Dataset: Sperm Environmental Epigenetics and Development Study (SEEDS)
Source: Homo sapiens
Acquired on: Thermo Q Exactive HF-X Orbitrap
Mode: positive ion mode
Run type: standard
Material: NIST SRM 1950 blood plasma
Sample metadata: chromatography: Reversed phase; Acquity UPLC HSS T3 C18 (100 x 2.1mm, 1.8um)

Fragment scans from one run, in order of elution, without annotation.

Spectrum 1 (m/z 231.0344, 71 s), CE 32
116.071 73
136.905 100

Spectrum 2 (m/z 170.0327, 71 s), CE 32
98.035 5
99.038 5
126.030 9
127.033 28
141.041 23
142.044 100
152.009 5
153.012 50

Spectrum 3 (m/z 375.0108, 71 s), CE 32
163.977 8
169.036 6
181.987 16
191.018 4
199.014 8
199.998 6
206.980 21
217.025 4
224.993 67
243.004 100
261.014 24
289.000 5
307.010 14
322.019 4
325.021 5
332.005 59
350.016 55
375.011 75

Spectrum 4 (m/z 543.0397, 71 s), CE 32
163.976 3
169.038 3
181.987 3
199.015 3
199.999 2
206.983 11
224.993 31
243.004 39
261.015 9
288.998 4
307.010 7
322.021 2
332.005 31
350.016 28
368.027 2
375.011 100
375.997 3
393.022 36

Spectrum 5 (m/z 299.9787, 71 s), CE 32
73.047 12
90.948 9
168.027 8
175.952 7
184.951 10
224.994 11
227.958 11
237.941 17
241.977 8
245.966 7
266.020 24
267.952 41
268.006 15
281.972 12
282.051 100
284.031 68
285.963 41
286.027 14

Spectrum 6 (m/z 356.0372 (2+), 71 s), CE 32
126.030 3
141.040 6
152.009 2
169.036 100
169.084 2
170.039 4
206.982 2
224.994 7
243.004 8
261.015 2
289.004 2
307.007 2
332.006 9
332.999 2
350.014 8
375.012 33
376.009 4
393.023 11

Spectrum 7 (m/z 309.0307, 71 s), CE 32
130.982 2
144.013 2
144.998 8
153.999 2
158.973 2
169.037 1
169.995 1
172.008 2
218.867 3
224.013 2
252.011 6
262.990 3
277.006 9
280.999 4
291.965 3
295.016 100
295.093 2
296.013 2

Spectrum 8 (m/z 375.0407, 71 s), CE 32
163.977 9
169.035 6
181.988 15
191.019 6
199.013 9
199.997 5
206.981 26
217.024 4
224.993 77
243.004 100
261.014 23
288.999 7
307.009 14
322.022 3
325.019 5
332.005 61
350.016 59
368.020 4

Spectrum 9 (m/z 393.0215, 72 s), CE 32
181.987 8
199.013 5
206.982 16
214.971 10
224.993 42
243.005 64
256.943 8
257.951 7
261.022 13
267.965 8
288.996 4
307.009 10
332.005 43
350.018 41
364.989 6
368.004 5
375.011 100
375.990 4

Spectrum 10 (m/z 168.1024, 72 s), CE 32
70.040 4
96.019 1
98.035 9
99.020 1
105.935 2
124.014 2
126.030 28
141.041 100
149.962 1
151.025 3
152.009 43
168.102 16

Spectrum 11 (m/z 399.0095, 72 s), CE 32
98.975 11
124.991 34
143.002 27
161.014 12
205.002 14
206.983 14
224.994 41
243.004 100
261.015 31
266.993 20
285.014 12
293.019 12
311.030 25
337.009 19
373.011 19
379.033 25
381.022 17
397.042 13

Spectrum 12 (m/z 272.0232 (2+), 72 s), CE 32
84.960 29
141.041 10
169.036 100
207.988 10
224.993 17
225.995 35
243.005 30
244.008 90
253.992 40
257.968 8
261.012 8
262.017 19
268.422 7
279.983 8
290.010 9
332.006 10
350.016 11
375.008 17

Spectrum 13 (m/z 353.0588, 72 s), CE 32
141.040 5
169.035 100
231.218 5
240.967 6
258.977 12
280.999 30
334.982 5
347.172 5

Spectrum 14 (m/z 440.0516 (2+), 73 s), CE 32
79.357 18
122.837 16
169.036 100
196.009 16
375.013 38

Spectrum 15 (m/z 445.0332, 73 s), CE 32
262.992 18
280.997 34
295.015 100
388.010 15
398.993 66
431.015 57

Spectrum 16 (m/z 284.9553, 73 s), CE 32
72.937 5
84.960 27
99.948 6
124.944 9
140.938 7
152.172 5
169.964 5
206.982 13
224.994 42
241.953 7
243.003 100
252.989 28
256.973 8
261.014 30
266.954 7
268.979 36
271.002 54
275.028 5

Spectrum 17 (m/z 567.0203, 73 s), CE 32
98.974 14
124.991 17
143.001 17
206.981 18
224.993 39
243.005 81
261.014 17
321.652 12
337.010 17
355.012 12
373.005 14
398.999 100

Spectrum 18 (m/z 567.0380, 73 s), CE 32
60.083 13
124.992 20
224.995 24
243.003 60
313.009 14
337.008 22
381.001 18
398.999 100
441.356 18
531.921 13

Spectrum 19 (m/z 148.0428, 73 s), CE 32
53.939 18
84.959 33
85.010 13
102.038 18
102.092 16
103.939 28
106.992 22
111.023 30
120.056 14
121.029 33
121.097 10
125.002 21
130.029 12
131.016 14
139.018 10
148.040 100

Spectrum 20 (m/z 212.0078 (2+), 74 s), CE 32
89.008 11
101.997 21
111.002 21
124.999 25
134.005 60
135.002 41
144.008 46
146.005 11
147.992 55
149.989 11
156.997 100
158.996 38
180.000 87
180.503 13
181.997 12
184.972 12
189.006 14
248.992 18

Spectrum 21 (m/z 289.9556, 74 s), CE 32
52.535 100
100.941 98
188.239 94

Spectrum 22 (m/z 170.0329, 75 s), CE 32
78.950 4
83.007 7
89.008 5
98.035 5
99.039 7
101.996 8
111.003 10
124.086 4
126.030 7
127.033 27
129.002 11
138.007 20
139.003 5
141.041 18
142.044 100
153.012 36
157.019 7
160.833 4

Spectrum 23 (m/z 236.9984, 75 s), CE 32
73.047 9
103.013 16
107.051 9
131.007 5
132.987 100
147.003 13
174.954 11
176.977 10
188.970 12
190.993 9
192.965 17
204.965 15
206.980 22
207.069 11
218.983 9
222.977 27
223.063 62
236.999 64

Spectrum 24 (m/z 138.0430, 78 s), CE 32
68.997 74
91.940 28
96.044 88
110.060 38
111.008 72
111.039 95
120.039 100
121.028 48

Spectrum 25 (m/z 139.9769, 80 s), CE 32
74.096 100
94.065 5
96.078 16
112.039 3
112.076 3
114.089 16
116.966 4
122.060 2
129.985 2
130.982 8

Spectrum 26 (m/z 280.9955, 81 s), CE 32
73.047 46
84.984 4
91.058 21
132.959 6
174.969 30
186.970 5
208.884 9
226.894 6
230.868 8
248.988 15
265.020 68
265.080 5
266.931 11
266.999 100
280.996 5

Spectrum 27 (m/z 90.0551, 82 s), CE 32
70.065 5
71.929 5
71.952 1
72.081 100
72.937 35
90.055 2

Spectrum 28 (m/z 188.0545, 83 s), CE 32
72.938 19
81.945 18
90.948 19
117.966 22
144.965 14
145.999 16
155.984 13
170.013 38
173.995 66
188.058 100

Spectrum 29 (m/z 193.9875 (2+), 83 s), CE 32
55.935 27
56.050 18
71.930 28
72.938 31
84.045 21
90.948 33
103.940 19
131.950 24
135.044 100
135.945 34
147.967 41
148.024 18
149.060 24
149.962 23
157.966 35
161.947 25
179.955 23
207.964 17

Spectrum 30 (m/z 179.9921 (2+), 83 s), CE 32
69.933 14
84.044 18
84.960 36
87.944 27
102.347 15
103.939 77
105.936 19
105.954 17
110.804 17
121.951 25
130.049 22
147.966 100
161.964 17
162.017 21
165.978 30
247.189 14

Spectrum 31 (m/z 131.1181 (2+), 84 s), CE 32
54.947 2
55.935 3
70.942 2
72.937 2
72.957 3
84.044 31
84.960 34
85.048 100
86.049 3
86.096 7
86.973 2
88.075 2
88.953 2
99.935 2
102.969 6
112.971 2
116.947 3
131.118 26

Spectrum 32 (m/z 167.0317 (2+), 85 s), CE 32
72.937 8
84.960 100
91.940 11
102.970 10
104.948 15
105.935 47
106.964 19
106.991 14
111.023 15
121.007 14
121.028 11
123.946 16
125.003 10
130.964 11
139.018 20
148.976 13
149.045 9
149.961 40

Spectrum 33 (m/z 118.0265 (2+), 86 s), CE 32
55.935 3
56.942 24
58.066 4
59.073 6
72.081 50
72.937 14
74.096 10
74.953 24
88.932 4
90.091 3
90.948 10
99.935 2
100.112 100
100.932 8
136.953 2

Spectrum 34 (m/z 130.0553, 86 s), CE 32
84.045 100
84.082 1
84.959 2
85.048 1

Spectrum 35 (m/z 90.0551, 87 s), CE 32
70.065 5
71.929 6
71.952 3
72.044 1
72.081 100
72.937 40
90.055 2

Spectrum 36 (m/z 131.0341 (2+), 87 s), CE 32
54.947 10
55.935 7
70.942 7
72.937 5
72.957 4
84.045 11
84.960 100
85.048 38
86.097 7
88.075 5
88.952 10
102.969 21
105.935 4
112.971 3
116.947 7
116.966 7
117.947 3
120.979 4

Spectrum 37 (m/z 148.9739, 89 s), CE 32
55.935 23
65.039 11
72.937 13
78.997 13
84.960 70
90.947 8
93.012 17
93.033 12
97.007 13
105.935 69
106.992 51
111.024 70
121.008 18
121.028 100
121.063 8
123.946 12
125.002 41
139.018 14

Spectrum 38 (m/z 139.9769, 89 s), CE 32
74.096 100
94.065 3
96.078 24
112.039 2
114.089 17
130.981 5

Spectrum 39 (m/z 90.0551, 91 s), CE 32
70.065 5
71.930 7
71.952 2
72.081 100
72.937 37
90.055 2

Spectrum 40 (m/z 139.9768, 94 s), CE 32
74.097 100
80.994 3
94.065 4
96.078 27
112.040 3
114.089 16
130.982 4

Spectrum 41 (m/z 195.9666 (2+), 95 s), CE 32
55.935 10
71.930 7
72.937 6
89.940 9
90.948 13
105.935 60
107.951 9
117.935 15
123.946 19
131.951 7
135.946 14
149.961 100
163.941 33
163.972 6
167.972 26
181.951 17
330.606 4
345.250 4

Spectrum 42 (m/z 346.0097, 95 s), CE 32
53.348 29
54.230 25
56.334 28
112.100 74
245.345 32
302.020 100

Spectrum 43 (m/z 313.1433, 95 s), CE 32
60.914 6
91.054 51
149.024 25
151.882 6
213.926 7
281.052 17
283.032 14
299.062 100

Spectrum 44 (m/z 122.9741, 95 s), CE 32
53.039 8
81.070 1
95.049 100

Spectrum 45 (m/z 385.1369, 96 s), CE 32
177.828 7
204.063 100
231.127 9
285.901 8

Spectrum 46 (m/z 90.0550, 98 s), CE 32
57.058 1
65.038 3
70.065 4
71.930 5
71.952 2
72.081 100
72.937 33
90.055 2

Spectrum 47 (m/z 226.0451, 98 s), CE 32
181.917 4
199.928 1
201.946 1
208.031 3
210.021 2
212.009 1
226.044 100

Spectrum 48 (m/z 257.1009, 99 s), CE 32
84.960 16
140.068 47
162.898 14
182.908 16
185.876 6
200.918 25
210.901 9
228.913 25
257.099 100

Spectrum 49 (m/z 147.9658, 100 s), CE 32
53.940 15
84.960 38
92.059 14
97.008 12
102.092 24
103.939 73
106.992 16
111.024 20
119.050 14
120.054 100
121.950 26
125.003 12
130.030 24
130.086 12

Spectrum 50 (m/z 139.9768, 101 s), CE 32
74.096 100
94.065 5
96.079 29
114.089 18
130.982 5

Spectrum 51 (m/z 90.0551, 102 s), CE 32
57.058 1
70.065 5
71.929 6
71.952 3
72.081 100
72.937 39
90.055 2

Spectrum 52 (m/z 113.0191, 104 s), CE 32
70.029 100
95.024 9
96.008 73

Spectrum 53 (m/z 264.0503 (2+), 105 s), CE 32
54.106 43
187.003 44
245.896 100

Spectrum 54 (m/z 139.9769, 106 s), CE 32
74.097 100
96.079 23
114.090 15
116.967 3
129.987 2
130.982 6

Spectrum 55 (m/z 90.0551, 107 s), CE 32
70.065 4
71.929 7
71.952 2
72.081 100
72.937 42
90.056 1

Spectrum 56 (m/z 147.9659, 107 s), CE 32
53.940 35
70.942 23
84.960 58
91.966 18
100.950 20
102.092 33
103.940 100
111.023 29
121.030 31
121.951 43
130.030 33

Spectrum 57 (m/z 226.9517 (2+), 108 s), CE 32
84.080 2
90.977 10
100.949 1
132.902 3
136.902 4
158.962 2
160.895 1
183.909 4
192.980 10
201.921 1
209.024 2
210.990 20
212.957 2
228.999 100
230.999 6
247.011 9

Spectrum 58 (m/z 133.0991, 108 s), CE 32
56.943 9
63.900 1
69.070 3
70.073 8
72.937 4
74.953 6
86.097 23
86.953 5
87.100 100
88.968 6
90.948 2
100.932 4
102.948 1
104.963 6
118.943 4

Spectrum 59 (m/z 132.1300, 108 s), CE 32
69.070 9
86.097 100
87.100 3

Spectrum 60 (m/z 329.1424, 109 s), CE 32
64.404 4
66.150 4
74.507 4
80.652 4
98.984 11
107.944 4
114.255 4
176.066 100

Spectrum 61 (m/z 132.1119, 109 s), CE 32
60.588 1
69.070 9
86.097 100

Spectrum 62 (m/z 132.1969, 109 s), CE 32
69.070 8
86.097 100
87.100 4
96.006 1

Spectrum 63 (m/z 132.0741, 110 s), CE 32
69.070 8
86.097 100
87.100 1

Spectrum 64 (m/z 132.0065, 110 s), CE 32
69.070 8
86.096 100

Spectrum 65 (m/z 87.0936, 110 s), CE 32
54.006 6
57.058 8
58.061 8
59.069 5
68.982 4
69.070 50
70.073 100
73.949 3

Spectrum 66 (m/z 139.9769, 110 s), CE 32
74.096 100
94.065 4
96.078 15
112.039 3
114.089 18
116.967 3
122.060 4
129.985 2
130.982 6

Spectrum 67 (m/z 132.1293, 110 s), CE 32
69.070 8
86.096 100
87.100 3

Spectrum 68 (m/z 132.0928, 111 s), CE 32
69.070 8
81.378 2
86.096 100

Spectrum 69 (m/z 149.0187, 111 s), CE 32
55.935 6
62.982 26
65.039 2
71.929 3
72.937 4
78.997 2
84.959 9
93.013 2
104.992 3
105.935 18
106.992 7
111.023 9
121.008 2
121.028 16
123.946 5
125.002 4
139.018 2
149.022 100

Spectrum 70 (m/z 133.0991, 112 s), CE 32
55.935 6
56.943 89
70.074 9
72.937 43
74.953 55
78.997 9
86.096 63
86.953 44
87.100 100
88.932 13
88.969 47
90.948 38
97.008 7
100.932 20
102.948 22
104.963 76
118.943 52
124.992 9

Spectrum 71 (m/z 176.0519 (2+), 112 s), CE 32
56.965 17
69.034 32
71.929 8
72.005 10
72.937 8
74.975 10
81.010 46
87.044 19
90.015 100
98.975 12
99.020 22
115.023 21
124.028 34
124.991 53
143.002 67
161.012 30
211.029 8
229.038 15

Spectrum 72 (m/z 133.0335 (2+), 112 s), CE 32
56.942 86
72.937 44
74.953 71
78.997 15
86.096 35
86.953 40
87.100 71
88.932 17
88.968 62
89.940 11
90.948 40
97.008 11
100.932 30
102.948 24
104.963 100
118.943 63
122.974 10
124.992 13

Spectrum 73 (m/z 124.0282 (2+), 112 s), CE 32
56.965 100
68.050 12
69.034 56
71.952 29
81.010 14
90.015 59
96.042 34
96.055 10
97.028 9
99.020 8
100.989 9
105.934 23
111.022 16
112.039 21
140.034 21
143.002 97
161.012 96
179.022 11

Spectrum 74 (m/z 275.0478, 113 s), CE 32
62.982 5
104.992 1
149.019 100
275.047 3
